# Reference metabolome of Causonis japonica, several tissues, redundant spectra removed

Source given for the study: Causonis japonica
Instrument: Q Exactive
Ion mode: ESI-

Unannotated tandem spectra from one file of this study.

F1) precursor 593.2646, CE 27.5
59.013(430);61.987(470);71.013(800);78.985(460);79.956(3269);80.964(4980);85.028(230);87.008(300);94.980(1281);101.023(270);122.975(600);125.023(270);134.975(320);148.991(560);152.986(600);164.986(980);206.997(220);225.008(1851);299.043(360);371.258(250);455.159(220);593.265(10000)

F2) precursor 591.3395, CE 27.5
57.033(370);59.013(10000);61.987(950);71.013(2120);73.028(640);75.008(540);78.958(300);83.013(330);85.028(950);89.023(470);95.013(270);96.959(300);101.023(1120);113.024(850);161.045(930);209.118(340);343.286(620);487.329(4199);488.331(460);505.343(790);547.311(1140);591.344(1090)

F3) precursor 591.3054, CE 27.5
59.013(6348);61.987(760);71.013(5679);73.028(1200);75.008(900);83.013(710);85.028(2549);87.008(700);89.023(3789);96.959(560);99.008(830);101.023(3550);113.024(3010);131.034(1710);149.045(1780);161.045(630);191.056(650);383.104(630);399.240(2469);415.132(910);531.282(10000);532.286(1720)

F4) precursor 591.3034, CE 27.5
59.013(8232);61.987(1700);71.013(1260);73.028(500);83.013(230);85.028(590);89.023(300);101.023(800);113.023(560);161.045(220);237.222(250);239.201(560);529.304(380);547.313(10000);548.316(1890)

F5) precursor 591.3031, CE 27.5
59.013(8369);61.987(330);71.013(1260);73.028(510);83.013(210);85.028(610);89.023(200);101.023(920);113.023(640);161.045(210);237.223(350);239.202(610);505.303(200);529.304(420);547.313(10000);548.317(1700)

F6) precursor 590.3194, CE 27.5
59.013(720);71.013(470);72.992(430);75.008(10000);89.024(380);101.023(420);113.024(210);590.320(9390)

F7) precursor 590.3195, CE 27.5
59.013(880);71.013(500);72.992(540);75.008(10000);85.028(260);89.023(340);101.024(410);113.024(340);171.102(260);590.319(9678)

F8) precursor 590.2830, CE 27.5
59.013(200);61.987(10000);148.052(230)

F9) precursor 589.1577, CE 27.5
57.033(510);59.013(2159);71.013(2070);72.992(490);75.008(1270);85.028(4280);87.008(740);95.013(1331);99.008(1541);103.003(680);113.024(10000);117.019(520);175.024(2781);255.030(7642);256.034(600);283.025(2729);284.032(510);381.099(5981);382.102(770);413.125(7808);414.129(940);589.159(550)

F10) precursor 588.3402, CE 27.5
59.013(2360);61.987(1620);71.013(1510);73.028(390);75.008(570);78.958(1760);85.029(610);89.023(710);101.023(1070);109.065(330);113.024(510);151.112(310);152.995(1130);158.118(520);169.123(1420);171.102(420);207.102(370);209.118(1340);361.105(310);363.122(370);469.224(330);588.340(10000)

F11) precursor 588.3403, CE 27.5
59.013(2469);61.987(2061);71.013(1510);75.008(650);78.958(1970);85.029(640);89.023(810);96.959(430);101.023(1040);109.065(310);113.023(540);152.995(1140);158.118(470);169.123(1420);171.102(350);207.103(440);209.118(1680);225.114(380);361.106(440);363.124(390);469.223(400);588.340(10000)

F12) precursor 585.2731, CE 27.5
59.013(1490);61.987(8052);74.024(590);82.016(630);118.066(700);119.050(880);129.103(2891);155.082(5010);155.118(910);163.040(990);173.072(1040);180.066(3149);221.098(900);293.152(1050);395.199(1980);404.199(1541);421.178(4609);423.194(860);541.283(1440);542.271(610);557.276(650);585.272(10000)

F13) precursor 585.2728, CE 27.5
59.013(910);61.987(3181);71.024(1650);98.011(520);119.050(760);129.103(690);139.087(1170);146.061(1080);163.040(600);180.066(2450);189.067(2981);221.096(1450);266.119(940);327.136(930);404.199(2120);411.172(680);429.182(3940);455.162(3679);457.179(630);541.283(2070);557.277(830);585.273(10000)

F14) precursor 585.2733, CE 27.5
71.024(740);93.034(510);119.049(1140);129.103(1090);134.061(1130);139.087(2130);146.061(1270);163.040(970);173.071(470);180.066(3201);182.093(520);187.051(460);189.067(1400);191.082(710);257.129(450);266.119(1520);327.135(1310);360.209(570);386.188(520);404.199(2430);455.162(500);585.273(10000)

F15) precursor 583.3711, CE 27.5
57.033(300);59.013(4319);61.987(10000);71.013(3049);72.992(340);73.028(800);75.008(650);83.013(310);85.028(1379);87.008(250);89.023(1379);95.013(230);96.959(490);99.008(340);101.023(1890);113.024(1120);119.034(480);161.045(270);209.119(220);361.297(1120);523.350(9009);524.354(1340)

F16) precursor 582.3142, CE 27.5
61.987(10000)

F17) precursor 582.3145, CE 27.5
61.987(10000)

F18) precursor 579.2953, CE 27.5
59.013(10000);61.987(7539);65.073(1810);66.899(1350);71.013(3130);75.008(5449);78.958(6050);96.959(2340);96.969(2130);101.023(2020);152.994(1510);209.118(4800);225.112(2800);329.976(1740);579.294(4360)

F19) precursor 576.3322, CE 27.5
59.013(2981);71.013(400);78.958(2360);89.023(210);101.024(290);125.024(250);151.003(300);152.995(300);168.043(380);224.069(1080);242.081(260);247.080(280);277.218(10000);278.221(990);446.154(300);477.157(340);495.168(210);502.295(8760);503.299(1210)

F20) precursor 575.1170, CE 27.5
59.013(900);71.013(680);72.992(330);75.008(490);85.028(1530);95.012(480);96.959(600);99.008(520);103.003(390);107.013(250);113.024(3069);117.034(450);125.023(310);151.003(370);175.024(1460);269.046(10000);270.049(1130);285.040(390);381.072(280);399.084(390);445.078(1750);446.081(330)

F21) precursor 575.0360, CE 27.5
59.013(1360);71.013(2859);73.028(290);79.956(630);80.964(1920);85.028(750);87.008(400);89.023(310);95.013(320);96.959(1970);101.023(320);103.003(360);113.024(1420);115.003(1710);138.970(430);151.003(380);175.024(3081);192.981(630);254.982(10000);255.985(470);355.083(640);399.109(790)

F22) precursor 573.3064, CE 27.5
59.013(1510);61.987(250);71.013(710);73.028(250);75.008(410);85.028(200);89.023(580);96.959(1560);101.023(330);113.023(250);116.928(140);119.034(180);151.003(140);161.045(140);269.047(170);375.276(300);379.084(140);397.093(220);535.312(170);537.329(4629);538.333(820);573.306(10000)

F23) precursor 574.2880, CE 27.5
61.987(10000)

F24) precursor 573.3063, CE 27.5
59.013(1880);61.987(650);71.013(990);75.008(380);85.028(380);89.024(610);96.959(870);101.024(560);113.023(520);119.034(250);151.003(290);161.045(170);269.047(190);299.021(170);300.029(260);375.276(300);393.214(820);397.096(310);535.316(490);537.329(6621);538.331(960);573.305(10000)

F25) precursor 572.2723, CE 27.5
59.013(260);61.987(10000)

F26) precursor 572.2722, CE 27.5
61.987(10000)

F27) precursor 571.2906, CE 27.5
59.012(750);71.012(200);96.959(510);171.102(230);371.245(790);373.260(10000);374.263(1020);571.291(1870)

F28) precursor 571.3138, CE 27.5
59.013(5981);61.987(1660);83.049(310);163.112(260);171.102(250);209.118(10000);210.121(480);227.129(1610)

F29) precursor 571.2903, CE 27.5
59.012(780);71.013(250);75.008(270);89.023(230);96.959(550);171.102(220);285.041(230);371.244(570);373.260(10000);374.264(1230);571.291(2190)

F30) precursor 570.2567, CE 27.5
61.987(10000)

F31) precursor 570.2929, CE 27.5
59.013(9351);61.987(1870);71.049(1940);110.060(1050);115.076(3479);122.060(1530);165.128(3511);183.139(5562);195.175(1360);209.118(5532);211.170(1870);227.129(2971);237.186(2310);257.176(1560);269.139(3821);281.176(2111);299.187(10000);324.218(3101);341.198(8018);342.201(970);366.229(1960);526.303(1120)

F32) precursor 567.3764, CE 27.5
57.033(230);59.013(7720);61.987(2539);71.013(3320);72.992(290);73.028(990);75.008(600);83.013(500);85.029(1500);87.008(300);89.023(1130);95.013(250);96.959(270);99.008(370);101.023(2700);113.024(1510);119.034(310);161.045(1080);209.118(420);345.302(550);507.355(10000);508.359(1500)

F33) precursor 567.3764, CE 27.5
57.033(230);59.013(8120);61.987(2390);71.013(3479);72.992(320);73.028(1090);75.008(580);83.013(560);85.028(1510);89.023(1030);95.013(250);99.008(520);101.023(2310);113.024(1570);119.034(310);159.030(250);161.045(890);209.119(320);345.302(610);507.355(10000);508.358(1550)

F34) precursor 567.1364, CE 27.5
59.013(320);71.013(520);85.028(330);89.023(270);93.034(1580);101.023(280);108.021(5122);109.029(990);113.023(250);135.045(720);137.024(2170);152.011(10000);153.018(480);163.039(410);429.105(1281);447.115(1541);567.137(8628)

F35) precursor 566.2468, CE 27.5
59.013(6382);61.987(10000);71.013(850);73.028(260);75.008(340);85.028(390);89.023(390);101.023(560);113.024(490);161.044(200);399.240(1331);417.250(920);459.260(630)

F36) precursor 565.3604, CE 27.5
57.033(550);59.013(9380);61.987(1990);71.013(6309);73.028(1689);75.007(1281);83.013(650);85.028(2371);89.023(2340);99.008(1660);101.023(4121);113.024(3049);119.034(1080);135.044(760);148.052(730);161.045(2949);179.056(860);191.035(890);209.118(1570);343.286(2971);505.339(10000);506.343(1591)

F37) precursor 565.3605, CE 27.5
59.013(8262);61.987(1490);71.013(5332);72.992(480);73.028(1180);75.008(900);83.013(540);85.028(2080);89.023(2820);95.013(450);99.008(1190);101.023(3669);113.024(2070);119.034(1270);135.044(760);148.052(900);161.045(990);179.055(510);191.034(600);343.285(980);505.340(10000);506.342(1730)

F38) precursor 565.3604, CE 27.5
57.033(610);59.013(8838);61.987(3340);71.013(5928);73.028(1620);75.008(1340);78.958(920);83.013(980);85.028(2681);89.023(1420);99.008(1940);101.023(3350);113.023(2681);119.034(600);135.045(900);148.052(1281);161.045(2100);191.035(960);343.286(2710);461.314(650);505.339(10000);506.342(1591)

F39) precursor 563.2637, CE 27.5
59.013(1851);61.987(930);71.013(810);75.008(740);78.958(360);83.049(640);96.959(380);97.028(350);109.065(2209);125.096(450);163.113(1700);165.128(460);181.123(550);185.118(590);207.102(4519);209.118(10000);210.122(790);225.113(3010);227.129(1230);299.150(600);473.254(470);519.311(480)

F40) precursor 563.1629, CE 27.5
59.013(230);71.013(1250);85.028(270);87.008(670);89.023(490);108.021(3340);109.029(850);133.050(3101);152.011(7622);153.017(360);163.039(350);429.104(4319);430.108(430);447.115(980);519.137(360);563.162(10000)

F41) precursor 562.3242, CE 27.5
59.013(10000);61.987(5210);71.013(2330);73.028(640);75.008(960);83.013(360);85.029(980);87.008(320);89.023(1479);96.959(560);101.023(1720);113.024(890);119.034(280);131.034(310);143.034(290);149.045(860);458.313(2971);459.316(370);476.323(2781);477.327(390);503.250(550);518.327(380)

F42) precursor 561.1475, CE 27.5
59.013(360);71.013(780);73.028(320);80.964(210);85.028(450);87.044(260);89.023(200);99.008(440);101.024(410);108.021(4719);109.029(1360);113.024(350);131.034(270);151.040(310);152.011(10000);153.017(590);161.045(240);163.040(380);447.115(8418);448.118(1010);561.145(1639)

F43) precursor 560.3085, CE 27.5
59.013(6592);61.987(560);71.013(2500);72.992(230);73.028(710);75.008(390);83.013(310);85.028(790);89.023(1660);96.959(2111);98.024(280);99.008(230);101.023(2050);113.024(1070);115.076(230);119.034(670);158.118(500);161.045(300);193.066(760);501.309(410);542.298(320);560.310(10000)

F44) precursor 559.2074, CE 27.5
59.013(480);71.013(820);78.985(420);79.956(810);80.964(5479);85.028(320);94.980(1190);96.959(4070);101.023(300);122.975(400);125.024(450);134.975(370);148.991(490);151.003(330);152.986(660);164.986(1110);206.997(310);209.118(370);225.007(2100);254.982(390);299.045(320);559.209(10000)

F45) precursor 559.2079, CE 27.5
71.013(500);78.985(440);79.956(1010);80.964(4680);85.028(220);87.008(210);94.980(1120);96.959(10000);101.023(240);106.980(260);122.975(450);125.024(250);134.975(360);148.991(460);152.986(520);164.986(810);206.997(220);209.118(270);225.007(1660);285.041(330);299.045(250);559.208(8071)

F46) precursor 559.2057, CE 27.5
59.013(830);71.013(300);75.008(210);89.023(320);96.959(320);121.029(10000);122.032(340);377.145(210);383.105(360)

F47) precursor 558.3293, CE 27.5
57.033(350);59.013(3479);61.987(350);71.013(2150);73.028(270);85.028(790);89.023(1340);96.959(270);101.023(1200);113.024(800);119.034(500);139.112(1810);183.102(620);201.113(530);209.118(390);237.185(290);244.156(1379);255.030(360);284.033(280);406.209(1360);527.289(270);558.330(10000)

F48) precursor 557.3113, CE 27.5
59.013(6670);61.987(1740);71.013(3279);73.028(840);75.008(1890);85.028(3101);87.008(850);89.023(1130);95.013(1020);96.959(760);99.008(1200);101.024(1170);113.024(6118);175.025(1580);255.030(6299);283.025(2080);284.032(920);353.103(920);381.099(10000);382.102(1570);521.334(2981);557.308(8271)

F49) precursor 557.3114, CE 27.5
59.013(3201);71.013(1541);75.008(1410);85.028(1750);95.013(590);96.959(680);99.008(790);113.024(3030);125.023(650);151.003(1960);175.024(870);201.092(1310);229.087(1000);255.032(1620);283.026(680);309.041(810);363.088(1500);381.099(10000);382.102(1560);514.302(700);521.334(1030);557.312(4121)

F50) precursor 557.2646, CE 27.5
59.013(740);71.013(310);79.956(280);85.028(200);96.959(10000);113.024(330);151.003(450);381.099(1990);382.102(280);557.264(5132)

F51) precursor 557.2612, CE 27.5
59.013(5352);71.013(1620);73.028(680);75.008(700);85.028(1689);89.023(430);95.013(490);99.008(680);101.023(560);113.024(2939);175.024(730);255.030(1899);256.037(800);283.025(1050);284.033(10000);285.039(2111);297.041(1310);381.099(4270);382.102(580);460.066(1320);513.271(3259);514.274(610)

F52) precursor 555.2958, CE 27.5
59.013(3149);61.987(570);71.013(1580);72.992(230);73.028(470);75.007(710);85.028(420);87.008(450);89.023(1090);96.959(360);101.023(850);113.023(730);119.034(330);131.034(270);149.045(560);161.024(240);333.208(670);357.267(250);379.083(470);519.318(4751);520.321(760);555.295(10000)

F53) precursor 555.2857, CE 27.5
71.013(720);73.028(160);78.985(550);79.956(950);80.964(6611);85.029(240);87.008(240);94.980(1379);97.029(150);101.023(210);106.980(250);122.975(330);125.024(280);134.975(430);148.991(560);152.986(580);164.986(1300);206.997(270);225.008(1650);255.234(280);299.044(310);555.285(10000)

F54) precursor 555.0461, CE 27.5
59.013(670);71.013(2661);79.956(640);80.964(2000);85.028(700);87.008(340);96.959(1851);103.003(370);113.024(1140);115.003(1870);138.970(540);157.013(230);166.965(310);175.024(2891);192.981(670);254.982(10000);255.986(370);269.046(430)

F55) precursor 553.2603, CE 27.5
58.029(700);59.013(400);74.024(650);78.958(390);96.045(630);97.040(670);98.024(360);99.055(1000);100.003(420);108.045(580);112.040(800);112.076(620);124.040(760);127.050(970);140.071(1270);155.082(1899);165.066(1450);183.077(3799);227.067(10000);228.070(540);325.183(460);553.260(1710)

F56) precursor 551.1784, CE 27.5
59.013(1930);65.038(290);71.013(640);72.992(260);73.028(220);75.008(4741);85.028(230);89.023(310);91.018(2070);101.023(510);109.029(2360);135.008(7212);136.011(270);153.019(10000);154.022(370);171.102(460);231.124(590);243.066(410);301.202(230);379.198(300);389.255(850);443.120(540)

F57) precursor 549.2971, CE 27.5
96.959(10000)

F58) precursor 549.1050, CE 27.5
121.029(10000);122.032(390);165.019(5352);166.022(230);181.066(270);197.061(240);549.105(3311)

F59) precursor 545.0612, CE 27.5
59.013(250);79.956(210);96.959(10000);285.041(420)

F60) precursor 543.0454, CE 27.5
79.956(210);96.959(10000);269.046(230)

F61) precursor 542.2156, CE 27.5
59.013(770);75.008(950);79.956(840);80.964(1560);96.959(3711);251.083(990);265.099(1790);267.115(1270);279.078(4431);293.094(6709);294.101(6968);295.106(1010);326.092(3540);416.163(800);434.173(6670);435.176(1080);448.188(800);466.199(2430);478.163(4441);510.189(10000);511.193(2050);525.167(1040)

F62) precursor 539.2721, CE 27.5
58.005(330);59.013(10000);71.013(3191);72.992(540);73.028(3081);75.008(460);85.028(1560);87.008(980);87.044(440);89.023(2590);96.959(670);101.023(5679);103.039(2710);115.039(580);119.034(1180);131.034(920);143.034(1270);145.050(930);163.061(9951);164.064(350);205.072(1890);265.094(630)

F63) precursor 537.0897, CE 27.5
59.013(1610);60.992(1350);71.013(760);73.028(370);75.007(400);88.987(8979);89.023(530);101.023(870);113.023(230);119.034(260);151.003(260);163.061(1170);205.072(300);265.093(210);284.033(3369);285.041(6411);286.045(620);447.094(10000);448.097(1340);477.234(360)
